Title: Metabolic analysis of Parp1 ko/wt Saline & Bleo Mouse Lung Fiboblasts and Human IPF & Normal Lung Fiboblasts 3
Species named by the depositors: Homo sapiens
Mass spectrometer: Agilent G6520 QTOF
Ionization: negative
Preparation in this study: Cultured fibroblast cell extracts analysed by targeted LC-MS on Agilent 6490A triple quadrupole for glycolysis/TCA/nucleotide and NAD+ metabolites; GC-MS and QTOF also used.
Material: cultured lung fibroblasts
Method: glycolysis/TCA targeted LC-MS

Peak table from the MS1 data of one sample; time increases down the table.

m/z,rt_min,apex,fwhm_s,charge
230.986,6.10,4.9e2,9,-
357.934,6.12,6.5e2,7,-
984.985,6.12,5.2e2,19,-
210.932,6.14,9.7e2,11,-
1080.005,6.15,4.9e2,61,-
92.927,6.17,8.1e2,80,-
171.101,6.17,7.5e2,15,-
271.084,6.17,6.3e2,32,-
136.891,6.19,6.1e2,85,-
303.228,6.19,5.1e2,7,-
181.004,6.20,5.4e2,15,-
269.244,6.22,7.0e2,10,-
142.017,6.22,5.3e2,9,-
118.967,6.24,5.4e2,6,-
1010.021,6.24,5.0e2,11,-
262.058,6.25,6.9e2,23,-
250.039,6.25,6.3e2,65,-
709.942,6.25,6.2e2,93,-
279.230,6.25,6.0e2,27,-
316.062,6.27,6.7e2,38,-
388.824,6.27,5.2e2,6,-
380.994,6.27,5.0e2,13,-
1036.067,6.27,4.8e2,28,-
277.049,6.27,4.6e2,6,-
909.049,6.27,4.4e2,23,-
209.068,6.29,5.8e2,28,-
293.179,6.29,5.2e2,8,-
201.035,6.32,4.8e2,15,-
181.001,6.34,6.0e2,8,-
1006.983,6.34,4.4e2,15,-
340.993,6.35,6.7e2,9,-
303.232,6.35,6.2e2,14,-
469.945,6.35,5.7e2,31,-
1080.013,6.35,4.8e2,16,-
325.017,6.37,4.9e2,14,-
997.289,6.37,4.5e2,13,-
693.971,6.39,9.7e2,70,-
269.248,6.39,8.8e2,14,-
118.971,6.39,4.7e2,8,-
969.012,6.40,6.6e2,6,-
312.905,6.42,5.2e2,33,-
185.156,6.45,4.6e2,6,-
235.182,6.47,8.8e2,16,-
417.067,6.47,7.7e2,7,-
225.079,6.47,7.0e2,27,-
345.091,6.49,6.7e2,22,-
756.981,6.49,4.5e2,6,-
884.004,6.50,6.3e2,78,-
151.051,6.50,4.9e2,18,-
305.246,6.50,4.6e2,26,-
387.014,6.52,6.6e2,18,-
250.036,6.52,5.5e2,7,-
757.979,6.52,5.4e2,36,-
223.021,6.54,7.9e2,17,-
150.932,6.57,7.0e2,17,-
1034.988,6.57,6.0e2,40,-
481.964,6.57,4.4e2,24,-
1062.011,6.59,8.9e2,18,1
199.168,6.59,6.4e2,16,-
232.924,6.59,5.4e2,16,-
388.816,6.59,4.4e2,13,-
249.976,6.60,5.2e2,27,-
332.916,6.60,5.0e2,26,-
209.072,6.62,4.3e2,6,-
269.247,6.64,6.9e2,11,-
187.097,6.64,5.4e2,29,-
345.087,6.65,6.9e2,60,-
116.074,6.65,6.2e2,7,-
276.049,6.65,5.1e2,28,-
339.029,6.67,5.8e2,7,-
282.251,6.67,4.9e2,9,-
151.050,6.67,4.8e2,28,-
316.058,6.67,4.7e2,12,-
299.002,6.69,9.3e2,29,-
357.932,6.69,8.0e2,19,-
347.008,6.69,7.8e2,79,-
340.991,6.69,6.7e2,9,-
262.060,6.69,6.5e2,21,-
380.985,6.69,6.2e2,14,-
312.907,6.69,6.1e2,11,-
332.912,6.69,4.7e2,6,-
171.101,6.70,9.3e2,30,-
417.072,6.70,7.6e2,43,-
271.156,6.70,5.9e2,28,-
345.009,6.70,5.9e2,25,-
387.016,6.70,5.6e2,31,-
277.046,6.70,4.4e2,20,-
211.063,6.72,7.6e2,19,-
177.037,6.72,6.9e2,8,-
1005.006,6.72,4.6e2,31,-
209.068,6.74,4.9e2,25,-
316.062,6.74,4.8e2,13,-
449.096,6.75,6.6e2,22,-
242.178,6.75,5.2e2,8,-
280.976,6.75,4.6e2,23,-
603.959,6.77,7.5e2,69,-
211.067,6.77,5.8e2,8,-
325.017,6.77,5.0e2,6,-
116.069,6.79,4.9e2,15,-
989.016,6.79,4.5e2,10,-
195.810,6.79,4.4e2,10,-
152.934,6.80,7.1e2,54,-
269.243,6.82,6.5e2,7,-
242.175,6.82,6.2e2,18,-
1010.015,6.85,4.9e2,55,-
437.106,6.89,5.7e2,16,-
136.892,6.89,5.4e2,14,-
116.073,6.89,5.1e2,9,-
435.082,6.92,9.2e2,102,-
469.944,6.92,5.0e2,17,-
725.520,6.94,4.9e2,8,-
1043.037,6.94,4.4e2,12,-
269.248,6.95,6.1e2,14,-
999.012,6.97,6.5e2,34,-
142.020,6.97,5.9e2,45,-
305.244,6.97,5.0e2,6,-
1080.007,6.97,4.5e2,27,-
177.041,6.99,6.0e2,21,-
388.820,6.99,4.9e2,24,-
983.248,7.00,5.5e2,11,-
994.016,7.00,4.9e2,7,-
969.002,7.02,5.9e2,33,-
303.234,7.04,8.4e2,11,-
828.985,7.04,8.1e2,42,-
305.247,7.04,8.0e2,13,-
481.961,7.04,7.2e2,14,-
882.996,7.04,6.9e2,13,-
152.932,7.04,5.8e2,19,-
866.998,7.04,5.6e2,29,-
201.032,7.04,5.2e2,13,-
1092.139,7.04,5.0e2,9,-
136.891,7.05,6.4e2,50,-
232.924,7.07,6.3e2,18,-
329.093,7.07,5.5e2,10,-
194.905,7.07,4.6e2,13,-
709.937,7.09,6.2e2,14,-
1034.991,7.09,5.5e2,31,-
249.973,7.09,5.0e2,9,-
796.020,7.10,9.1e2,100,-
357.929,7.10,8.3e2,19,-
1036.066,7.10,4.6e2,9,-
209.070,7.12,5.3e2,13,-
279.229,7.14,6.4e2,13,-
593.976,7.14,6.1e2,80,-
262.061,7.15,7.2e2,39,-
194.910,7.15,5.3e2,13,-
177.037,7.17,7.2e2,26,-
197.804,7.19,4.7e2,13,-
1176.234,7.20,8.0e2,106,-
225.079,7.20,6.3e2,40,-
176.985,7.24,9.3e2,12,-
1080.016,7.25,4.9e2,26,-
1006.977,7.25,4.9e2,34,-
312.909,7.25,4.8e2,19,-
277.048,7.25,4.4e2,13,-
135.035,7.27,5.4e2,6,-
1046.016,7.29,7.2e2,6,-
150.931,7.29,6.5e2,24,-
417.067,7.30,8.2e2,14,-
152.936,7.30,6.3e2,8,-
603.952,7.30,6.2e2,6,-
130.991,7.30,4.8e2,11,-
269.248,7.34,8.8e2,39,-
303.230,7.34,6.6e2,47,-
330.921,7.35,7.4e2,6,-
177.038,7.35,6.6e2,6,-
215.033,7.35,6.1e2,33,-
909.052,7.35,4.7e2,13,-
345.089,7.37,6.6e2,6,-
232.925,7.39,7.9e2,33,-
316.060,7.39,6.1e2,32,-
282.248,7.39,4.6e2,12,-
94.926,7.40,4.6e2,10,-
181.001,7.42,6.4e2,12,-
757.982,7.42,5.9e2,47,-
1034.981,7.42,5.6e2,12,-
357.930,7.44,7.9e2,25,-
171.101,7.44,7.8e2,9,-
299.000,7.44,7.4e2,9,-
113.021,7.44,6.6e2,32,-
150.933,7.44,6.4e2,26,-
152.932,7.44,6.0e2,8,-
387.018,7.44,5.9e2,16,-
271.084,7.45,8.8e2,34,-
116.070,7.45,6.7e2,13,-
234.002,7.45,5.6e2,23,-
437.101,7.45,4.8e2,7,-
325.015,7.45,4.6e2,8,-
330.917,7.47,8.1e2,14,-
1036.072,7.47,5.0e2,38,-
293.176,7.49,6.7e2,21,-
279.230,7.49,6.1e2,28,-
199.169,7.49,5.8e2,12,-
435.084,7.50,8.1e2,14,-
293.178,7.52,5.8e2,7,-
171.101,7.54,8.9e2,30,-
788.548,7.55,5.1e2,20,-
423.095,7.55,4.7e2,8,-
271.158,7.57,7.2e2,12,-
142.020,7.57,5.5e2,35,-
